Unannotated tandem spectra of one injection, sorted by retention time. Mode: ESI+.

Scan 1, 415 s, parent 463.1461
mz	Abundance
121.0648	999
103.0541	564
149.0608	531
135.0437	421
131.0490	300
153.0565	277
93.0698	188
150.0624	114
77.0379	100
122.0691	94
301.0731	92
104.0558	80
105.0343	79
283.0934	60

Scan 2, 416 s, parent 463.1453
mz	Abundance
121.0645	999
149.0607	547
103.0542	477
135.0449	366
153.0524	323
131.0491	297
93.0708	213
122.0675	93
283.0970	77
85.0263	71
91.0546	70
301.1022	53
197.0782	52
105.0356	45

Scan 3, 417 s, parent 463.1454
mz	Abundance
121.0649	999
149.0597	668
103.0541	496
135.0439	414
153.0548	348
131.0483	340
93.0695	190
105.0318	152
122.0670	122
179.0721	93
197.0841	83
249.0696	63
85.0286	63
77.0377	55

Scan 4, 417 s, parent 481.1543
mz	Abundance
105.0336	999
197.0823	543
177.0547	514
267.0876	511
249.0751	495
124.0756	372
179.0699	322
142.0901	292
127.0412	244
97.0294	195
123.0414	180
250.0783	146
198.0874	123
109.0308	121

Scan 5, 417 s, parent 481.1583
mz	Abundance
105.0331	999
249.0760	767
197.0805	476
179.0707	435
267.0869	406
127.0388	228
145.0476	187
177.0540	185
142.0871	172
97.0278	136
123.0440	123
85.0273	95
124.0783	94
268.0934	92

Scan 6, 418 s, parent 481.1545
mz	Abundance
105.0337	999
267.0860	624
249.0768	580
197.0806	448
179.0701	304
127.0385	252
123.0428	205
109.0279	179
177.0561	177
106.0374	131
215.0927	118
85.0288	113
142.0884	107
97.0279	106

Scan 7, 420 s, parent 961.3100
mz	Abundance
267.0862	999
463.1628	743
481.1786	298
268.0912	214
445.1487	198
464.1584	174
249.0730	160
482.1772	116
179.0681	99
197.0851	86
285.0954	68
105.0347	59
109.0244	59
231.0708	59

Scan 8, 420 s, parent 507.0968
mz	Abundance
331.0786	999
332.0865	243
177.0572	171
163.0403	64
178.0615	48
133.1153	44
213.1865	36
153.1040	34
215.1547	28
287.1091	27
320.9979	27

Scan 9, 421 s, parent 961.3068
mz	Abundance
267.0874	999
463.1633	867
481.1706	501
249.0733	299
464.1662	206
268.0925	187
285.0978	143
197.0792	117
179.0685	116
445.1505	108
482.1870	85
393.1903	81
231.0885	74
123.0405	70

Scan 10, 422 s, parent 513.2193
mz	Abundance
177.0539	999
151.0753	228
157.1199	186
169.0889	139
133.0623	120
163.0391	112
321.1044	100
123.0771	94
321.1476	86
161.0643	83
167.1048	78
149.0533	70
178.0507	69
121.1000	59

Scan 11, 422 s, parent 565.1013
mz	Abundance
317.0659	999
177.0524	179
163.0419	154
318.0700	134
127.0389	127
339.1428	113
159.0289	112
109.0267	108
85.0278	101
105.0313	88
99.0429	85
231.0475	65
287.0933	64
339.0937	63

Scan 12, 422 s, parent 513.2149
mz	Abundance
177.0555	999
151.0723	173
139.1086	138
178.0602	137
157.1253	135
123.0783	130
163.0362	128
161.0603	121
133.0638	119
339.1031	111
95.0899	109
107.0489	85
149.0569	73
175.1404	73

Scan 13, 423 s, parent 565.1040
mz	Abundance
317.0669	999
318.0679	181
127.0374	148
159.0280	109
177.0537	104
109.0257	74
145.0541	74
163.0381	70
85.0254	61
339.1431	52
207.1268	51
231.0539	50
97.0235	47
105.0242	47

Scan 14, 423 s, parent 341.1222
mz	Abundance
137.0597	999
177.0545	401
251.1073	358
175.0725	350
187.0760	254
263.1026	220
161.0611	209
231.0783	173
163.0394	155
311.1262	147
199.0771	145
219.0787	143
178.0589	140
162.0627	136

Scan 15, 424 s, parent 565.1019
mz	Abundance
317.0638	999
318.0673	226
127.0385	145
318.1055	141
85.0276	131
109.0284	120
145.0490	103
97.0299	73
163.0398	61
231.0595	45
159.0343	39
87.0041	37
319.0640	37
105.0196	35

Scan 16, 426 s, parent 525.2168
mz	Abundance
121.1019	999
149.0956	706
311.1470	462
177.0543	400
167.1074	393
179.0675	355
197.0818	319
93.0693	264
107.0861	192
119.0874	189
293.1356	176
127.0397	144
149.0578	120
150.1095	110

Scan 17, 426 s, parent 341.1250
mz	Abundance
137.0585	999
251.1075	387
279.0987	180
161.0629	135
175.0742	134
187.0751	132
291.0957	111
177.0517	110
231.0764	103
138.0605	98
277.0809	91
105.0691	75
260.0860	71
199.0694	69

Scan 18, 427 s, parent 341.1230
mz	Abundance
137.0600	999
251.1052	312
175.0753	230
161.0622	229
187.0751	226
292.1066	191
219.0830	152
247.0740	132
291.0946	122
263.1105	110
133.0647	109
259.0759	103
252.1141	94
177.0507	89

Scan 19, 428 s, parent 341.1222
mz	Abundance
137.0590	999
251.1068	298
161.0596	203
279.0976	178
219.0784	170
175.0781	163
187.0751	133
199.0740	130
177.0611	126
291.1062	120
252.1082	118
260.0824	93
145.0294	86
231.0798	84

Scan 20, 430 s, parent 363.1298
mz	Abundance
177.0543	999
145.0276	266
151.0761	203
123.0813	181
95.0848	117
191.0725	106
178.0561	102
125.0600	91
81.0684	90
83.0485	71
105.0725	69
169.0863	62
109.0626	53
79.0555	39

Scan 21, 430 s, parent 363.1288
mz	Abundance
177.0545	999
151.0749	205
125.0586	152
123.0809	148
145.0278	141
95.0865	107
79.0528	89
178.0585	67
83.0492	59
169.0828	54
127.0767	37
109.0639	35
152.0771	34
195.0651	34

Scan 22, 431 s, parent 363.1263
mz	Abundance
177.0546	999
151.0764	207
123.0805	200
145.0278	157
125.0594	150
95.0856	147
178.0574	121
83.0490	119
81.0691	87
105.0670	71
169.0841	58
109.0661	53
195.0670	50
146.0344	33

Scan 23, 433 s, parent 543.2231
mz	Abundance
121.1003	999
177.0554	829
311.1488	509
169.0862	463
169.1221	378
149.0982	351
179.0690	334
195.0626	330
93.0664	255
167.1103	251
197.0766	216
293.1412	211
123.0807	204
151.0755	182

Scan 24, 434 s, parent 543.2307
mz	Abundance
177.0552	999
121.1007	848
311.1520	518
149.0956	426
169.1213	380
151.0734	271
169.0827	270
179.0681	227
93.0697	216
123.0787	195
293.1360	185
107.0857	179
167.1116	168
197.0828	153

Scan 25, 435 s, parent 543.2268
mz	Abundance
177.0547	999
121.0994	951
169.1205	622
311.1478	576
149.0959	495
167.1074	375
179.0678	355
197.0815	298
169.0860	293
123.1161	258
93.0691	239
123.0772	208
331.1825	174
151.0848	173

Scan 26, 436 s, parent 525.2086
mz	Abundance
177.0538	999
149.0958	213
151.0752	160
121.1029	151
169.0838	143
178.0575	106
311.1515	95
169.1192	77
293.1279	69
345.1810	58
81.0671	56
163.0391	55
179.0726	53
339.1140	50

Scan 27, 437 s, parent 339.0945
mz	Abundance
177.0545	999
145.0282	348
178.0574	143
81.0374	100
137.0601	92
117.0334	85
153.0828	67
251.1042	63
85.0240	57
138.1135	56
147.0410	56
291.0880	53

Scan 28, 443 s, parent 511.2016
mz	Abundance
177.0548	999
163.0401	220
339.1052	182
178.0626	119
145.0266	83
151.0777	51
165.0601	50
267.0721	47
197.0648	45
164.0326	44
179.0812	42
147.0748	41
195.0631	38
321.0989	37

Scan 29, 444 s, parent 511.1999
mz	Abundance
177.0541	999
163.0393	246
178.0556	103
339.1112	101
117.0294	58
151.0779	44
177.1125	44
133.0667	42
321.0964	40
275.0715	34
147.0452	32
164.0416	31
181.0514	31
145.0283	30

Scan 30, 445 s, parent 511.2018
mz	Abundance
177.0542	999
163.0381	526
339.1078	125
178.0596	108
321.0914	64
149.0531	61
147.0477	61
325.0995	59
195.0623	54
164.0426	47
307.0882	36
131.0658	36
247.1235	36
185.1167	34

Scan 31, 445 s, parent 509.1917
mz	Abundance
177.0546	999
163.0389	965
325.0885	126
164.0418	119
185.1177	111
178.0589	108
339.1058	99
195.0709	64
149.0577	54
307.0827	47
105.0689	41
165.0836	41
340.1184	41
391.2365	40

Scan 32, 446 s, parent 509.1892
mz	Abundance
177.0564	999
163.0398	814
339.1084	150
325.0992	129
185.1144	115
164.0431	91
178.0550	71
145.0437	51
173.1126	50
265.0843	41
347.1179	41
181.0578	40
307.0729	39
95.0795	36

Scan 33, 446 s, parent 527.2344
mz	Abundance
177.0552	999
178.0586	111
339.1095	105
163.0433	74
191.0764	67
325.0874	49
176.8614	44
177.1174	39
164.0377	35
145.0243	31
99.0787	29
153.1216	28
352.1738	28

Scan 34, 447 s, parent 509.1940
mz	Abundance
163.0398	999
177.0565	674
185.1162	176
325.0883	123
339.1204	106
164.0411	95
389.1661	64
145.0334	64
178.0594	64
325.1438	60
307.0789	52
146.0277	50
135.0443	45
321.0906	43

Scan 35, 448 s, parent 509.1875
mz	Abundance
163.0392	999
177.0531	683
178.0538	123
325.0986	107
339.1051	92
307.0788	72
185.1112	70
164.0413	62
195.0661	56
150.0949	44
321.0879	44
283.2118	41
131.0500	41
121.0196	40

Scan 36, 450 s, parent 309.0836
mz	Abundance
163.0399	999
145.0271	128
135.0441	121
147.0400	120
117.0319	92
164.0405	85
121.0993	62
129.0560	56
163.1076	54
89.0408	53
251.1405	53

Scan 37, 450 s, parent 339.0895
mz	Abundance
177.0549	999
137.0600	537
145.0293	453
251.1112	246
81.0371	123
161.0751	123
291.1017	109
178.0552	106
187.0763	99
219.0820	97
311.1377	92
109.0290	90
279.0967	79
292.1118	78

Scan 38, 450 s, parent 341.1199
mz	Abundance
137.0603	999
177.0535	676
251.1063	416
145.0268	253
178.0611	227
175.0758	183
219.0794	181
161.0614	170
292.1056	170
199.0764	154
109.0287	135
279.1070	135
187.0763	127
291.1009	120

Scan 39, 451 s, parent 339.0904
mz	Abundance
177.0553	999
137.0602	671
145.0298	200
178.0572	161
81.0340	145
251.1116	137
175.0751	131
105.0345	109
219.0856	100
291.1003	82
279.1176	81
187.0740	79
191.0770	76
235.1641	71

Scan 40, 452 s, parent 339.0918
mz	Abundance
177.0545	999
137.0595	450
145.0273	346
251.1093	187
175.0750	180
291.0967	140
178.0554	125
199.0766	79
279.1110	77
247.0753	74
81.0339	71
85.0271	62
187.0765	62
99.0447	57

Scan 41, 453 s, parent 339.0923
mz	Abundance
177.0548	999
137.0595	509
145.0273	355
175.0723	184
178.0575	156
251.1070	149
199.0707	109
81.0333	108
161.0593	96
187.0773	76
279.0962	75
247.0687	75
291.1055	63
117.0312	62

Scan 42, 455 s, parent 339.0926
mz	Abundance
177.0533	999
145.0258	370
137.0580	229
81.0321	126
251.1059	120
178.0569	107
219.0760	87
161.0588	74
109.0279	58
117.0347	57
146.0316	54
175.0778	53
247.0673	52
311.1483	52

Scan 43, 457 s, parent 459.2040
mz	Abundance
211.1700	999
193.1590	418
109.1020	340
135.1178	294
175.1462	259
212.1718	220
136.1187	134
137.0901	116
151.1480	98
110.1018	88
133.1013	83
145.0699	71
107.0884	70
191.1361	68

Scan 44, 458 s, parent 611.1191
mz	Abundance
147.0445	999
303.0455	132
309.1046	105
177.0606	101
148.0539	87
119.0463	69
165.0571	61
249.0631	56
304.0558	50
164.0400	47
345.0430	46
123.0942	44

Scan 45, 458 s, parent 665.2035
mz	Abundance
163.0388	999
311.1205	242
307.0820	216
137.0632	206
177.0605	125
325.0902	103
161.0594	101
279.1027	72
165.0417	71
164.0416	67
323.1294	65
175.0732	61
312.1332	53
181.0624	48

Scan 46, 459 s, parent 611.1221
mz	Abundance
147.0449	999
303.0450	242
309.0872	182
148.0463	115
291.0870	100
165.0513	60
147.1162	58
163.0275	40
426.2938	35
149.0556	34
107.0876	34

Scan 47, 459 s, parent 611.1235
mz	Abundance
147.0449	999
303.0478	181
291.0808	147
165.0480	97
309.1061	80
148.0419	67
163.0373	62
177.0534	53
163.0605	46
91.0525	41
119.0444	38
191.0884	37
251.0819	36

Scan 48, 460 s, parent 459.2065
mz	Abundance
211.1712	999
193.1591	365
109.1007	331
135.1187	216
175.1480	146
119.0839	107
151.1073	95
107.0878	82
151.1455	82
212.1684	79
147.0411	77
121.0659	75
137.0946	75
136.1148	72

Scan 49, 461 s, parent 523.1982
mz	Abundance
177.0541	999
339.1079	138
191.0690	135
321.0954	83
135.0801	80
149.0917	65
178.0647	54
340.1251	53
323.1388	48
131.0486	47
191.1083	47
192.0725	44
81.0650	43
253.2040	40

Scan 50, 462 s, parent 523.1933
mz	Abundance
177.0532	999
191.0721	159
339.1047	129
178.0578	113
135.0797	81
131.0501	55
171.0978	54
321.1055	53
339.2163	47
145.0316	40
135.1075	37
209.0771	37
163.0396	34
500.5254	34

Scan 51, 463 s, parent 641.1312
mz	Abundance
177.0538	999
303.0528	156
178.0549	141
411.1279	117
321.0963	109
339.1154	108
249.0796	85
145.0284	68
177.1508	53

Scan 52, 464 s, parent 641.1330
mz	Abundance
177.0555	999
178.0616	166
303.0480	155
321.0996	110
339.1049	87
340.1118	51
145.0301	37
304.0426	34
117.0291	31
411.1380	31
393.1333	30
195.0729	29
331.1430	28
285.1084	27

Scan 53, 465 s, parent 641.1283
mz	Abundance
177.0549	999
339.1032	123
303.0494	105
178.0567	94
321.1003	87
145.0207	35
322.1122	29
319.1747	22
117.0339	18
195.0672	17
179.0615	17
327.1021	16
340.1214	16

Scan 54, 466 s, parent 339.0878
mz	Abundance
177.0533	999
145.0288	390
178.0562	136
137.0604	134
179.0546	100
109.0317	81
247.0764	73
117.0367	68
189.0896	60
279.1465	56
81.0337	55
161.0762	54
162.0308	54

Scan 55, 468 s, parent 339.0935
mz	Abundance
177.0546	999
145.0278	397
178.0567	159
117.0337	108
81.0324	101
85.0267	90
137.0578	59
161.0581	49
149.0591	45
143.0435	44
89.0375	41
127.0581	41
87.0357	40

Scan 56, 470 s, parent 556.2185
mz	Abundance
191.0701	999
151.0764	156
192.0716	152
169.0882	144
133.0654	103
177.0550	90
123.0787	70
209.0815	64
170.0945	26
295.1190	23
339.1111	23
81.0688	21
105.0678	21
340.1609	21

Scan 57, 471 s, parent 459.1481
mz	Abundance
121.0649	999
149.0594	673
131.0503	554
103.0547	546
93.0699	220
91.0537	91
122.0664	84
79.0540	70
211.1677	61
150.0631	56
77.0389	51
297.1094	47
132.0503	46
279.0943	39

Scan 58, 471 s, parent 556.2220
mz	Abundance
191.0696	999
169.0844	203
151.0740	143
192.0700	120
133.0624	100
177.0617	78
123.0766	58
193.0685	56
105.0666	41
125.0600	41
209.0744	40
124.0907	27
339.1086	26
517.1363	25

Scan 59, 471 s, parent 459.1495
mz	Abundance
121.0648	999
149.0594	830
103.0542	558
131.0483	536
93.0690	205
122.0676	81
150.0626	61
132.0507	55
77.0389	52
91.0531	51
79.0524	46
104.0584	41
211.1703	41
279.0964	38

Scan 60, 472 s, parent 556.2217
mz	Abundance
191.0718	999
169.0855	159
151.0752	145
192.0748	100
177.0550	89
133.0654	72
209.0850	44
123.0837	43
95.1030	28
131.1271	25
353.1084	22
147.0925	22
125.0609	21
163.0411	21

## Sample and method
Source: Eremophila malacoides
Mass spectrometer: micrOTOF-Q II
Setting: eremean
Phylogenetic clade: h3
Material: leaf extract
Title: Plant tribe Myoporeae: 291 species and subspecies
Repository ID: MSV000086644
